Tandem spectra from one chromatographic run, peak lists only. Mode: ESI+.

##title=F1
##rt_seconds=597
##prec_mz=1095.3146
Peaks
mz: 1095.3137; h: 100
mz: 195.0369; h: 11
mz: 900.7151; h: 7
mz: 900.6833; h: 6
mz: 59.0622; h: 5
mz: 901.7179; h: 4
mz: 901.7591; h: 4
mz: 900.7380; h: 4
mz: 999.8040; h: 3
mz: 901.6891; h: 3
mz: 899.7069; h: 3
mz: 1077.8727; h: 1
//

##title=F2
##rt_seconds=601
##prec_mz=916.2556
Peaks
mz: 604.5374; h: 100
mz: 603.5328; h: 50
mz: 898.7520; h: 18
mz: 602.5189; h: 17
mz: 601.5187; h: 8
mz: 616.5085; h: 5
mz: 605.5403; h: 5
mz: 916.2633; h: 5
mz: 355.0661; h: 3
mz: 371.1028; h: 3
mz: 615.4955; h: 3
mz: 885.6859; h: 2
//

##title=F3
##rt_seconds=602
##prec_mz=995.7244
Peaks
mz: 650.5206; h: 100
mz: 195.0356; h: 82
mz: 649.5150; h: 59
mz: 978.7613; h: 21
mz: 696.5054; h: 13
mz: 648.5043; h: 13
mz: 647.5000; h: 6
mz: 801.6765; h: 5
mz: 339.2890; h: 5
mz: 599.5154; h: 4
mz: 623.5128; h: 3
mz: 312.2464; h: 3
mz: 294.2354; h: 3
mz: 674.5140; h: 3
//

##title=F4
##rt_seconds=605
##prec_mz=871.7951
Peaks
mz: 574.4886; h: 100
mz: 854.7288; h: 97
mz: 576.5043; h: 85
mz: 598.4896; h: 77
mz: 573.4860; h: 75
mz: 600.5043; h: 74
mz: 575.5010; h: 58
mz: 597.4865; h: 43
mz: 599.5021; h: 40
mz: 572.4750; h: 31
mz: 836.7197; h: 17
mz: 571.4705; h: 16
mz: 602.5212; h: 15
mz: 261.2213; h: 9
//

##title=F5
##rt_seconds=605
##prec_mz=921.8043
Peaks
mz: 904.7473; h: 100
mz: 600.5062; h: 99
mz: 602.5223; h: 85
mz: 624.5058; h: 71
mz: 576.5064; h: 67
mz: 599.5037; h: 56
mz: 601.5185; h: 50
mz: 622.4906; h: 46
mz: 575.5040; h: 45
mz: 626.5173; h: 34
mz: 623.5030; h: 28
mz: 574.4908; h: 21
mz: 648.5059; h: 20
mz: 621.4846; h: 20
//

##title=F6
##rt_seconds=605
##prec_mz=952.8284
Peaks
mz: 952.8275; h: 100
mz: 758.5676; h: 13
mz: 100.1124; h: 6
mz: 355.0706; h: 3
mz: 429.0915; h: 2
mz: 371.1026; h: 2
mz: 445.1161; h: 2
mz: 184.0735; h: 1
mz: 672.5052; h: 1
mz: 503.0964; h: 1
mz: 372.1027; h: 1
mz: 603.5206; h: 1
mz: 356.0706; h: 1
mz: 341.0187; h: 1
//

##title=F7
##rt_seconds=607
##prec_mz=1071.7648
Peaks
mz: 1071.7534; h: 100
mz: 877.7152; h: 93
mz: 195.0355; h: 88
mz: 876.7164; h: 23
mz: 876.6870; h: 10
mz: 222.0857; h: 4
mz: 116.9690; h: 3
mz: 371.1268; h: 3
mz: 369.1149; h: 3
mz: 237.0842; h: 3
mz: 221.0840; h: 2
mz: 913.7343; h: 2
mz: 888.8102; h: 2
mz: 134.9820; h: 2
//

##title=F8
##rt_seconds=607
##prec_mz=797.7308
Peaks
mz: 797.7335; h: 100
mz: 523.4628; h: 19
mz: 524.4673; h: 16
mz: 551.4923; h: 13
mz: 552.4956; h: 13
mz: 497.4449; h: 11
mz: 522.4576; h: 10
mz: 580.5256; h: 8
mz: 525.4787; h: 7
mz: 496.4433; h: 7
mz: 550.4917; h: 6
mz: 579.5258; h: 6
mz: 526.4788; h: 6
mz: 498.4479; h: 5
//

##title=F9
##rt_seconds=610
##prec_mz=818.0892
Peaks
mz: 521.4549; h: 100
mz: 495.4389; h: 85
mz: 549.4803; h: 69
mz: 184.0751; h: 59
mz: 549.4922; h: 54
mz: 577.5097; h: 53
mz: 800.7644; h: 49
mz: 551.5021; h: 40
mz: 520.5365; h: 37
mz: 523.4617; h: 33
mz: 782.7102; h: 33
mz: 759.6010; h: 33
mz: 800.7870; h: 29
mz: 523.4905; h: 20
//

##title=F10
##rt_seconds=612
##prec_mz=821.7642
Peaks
mz: 548.4755; h: 100
mz: 576.5067; h: 85
mz: 524.4752; h: 72
mz: 550.4911; h: 57
mz: 547.4720; h: 51
mz: 522.4600; h: 51
mz: 523.4718; h: 42
mz: 575.5031; h: 35
mz: 521.4562; h: 29
mz: 549.4877; h: 28
mz: 578.5219; h: 20
mz: 604.5358; h: 10
mz: 577.5177; h: 8
mz: 804.7115; h: 6
//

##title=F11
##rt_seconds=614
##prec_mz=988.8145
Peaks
mz: 988.8174; h: 100
mz: 928.6882; h: 15
mz: 971.6726; h: 14
mz: 59.0620; h: 3
mz: 601.5117; h: 3
mz: 625.5098; h: 3
mz: 873.7711; h: 3
mz: 903.7201; h: 2
mz: 903.7593; h: 2
mz: 87.0844; h: 2
mz: 575.4973; h: 1
mz: 929.6534; h: 1
mz: 134.1204; h: 1
mz: 927.6830; h: 1
//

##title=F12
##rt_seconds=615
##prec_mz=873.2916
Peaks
mz: 575.5005; h: 100
mz: 599.5011; h: 82
mz: 573.4868; h: 37
mz: 601.5170; h: 30
mz: 855.7416; h: 28
mz: 576.5067; h: 17
mz: 577.5167; h: 13
mz: 600.5079; h: 11
mz: 856.7448; h: 6
mz: 263.2372; h: 4
mz: 574.4910; h: 4
mz: 602.5220; h: 4
mz: 837.7315; h: 3
mz: 313.2740; h: 2
//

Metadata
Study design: Serum from breast cancer patients was profiled by untargeted metabolomics and lipidomics before and after 3 months of aromatase inhibitor therapy. Half of the patients stopped treatment within 6 months because of arthralgia; the other half stayed on therapy for at least 24 months without significant arthralgia. The aim is to find the effects of therapy and profile changes linked to symptoms.
This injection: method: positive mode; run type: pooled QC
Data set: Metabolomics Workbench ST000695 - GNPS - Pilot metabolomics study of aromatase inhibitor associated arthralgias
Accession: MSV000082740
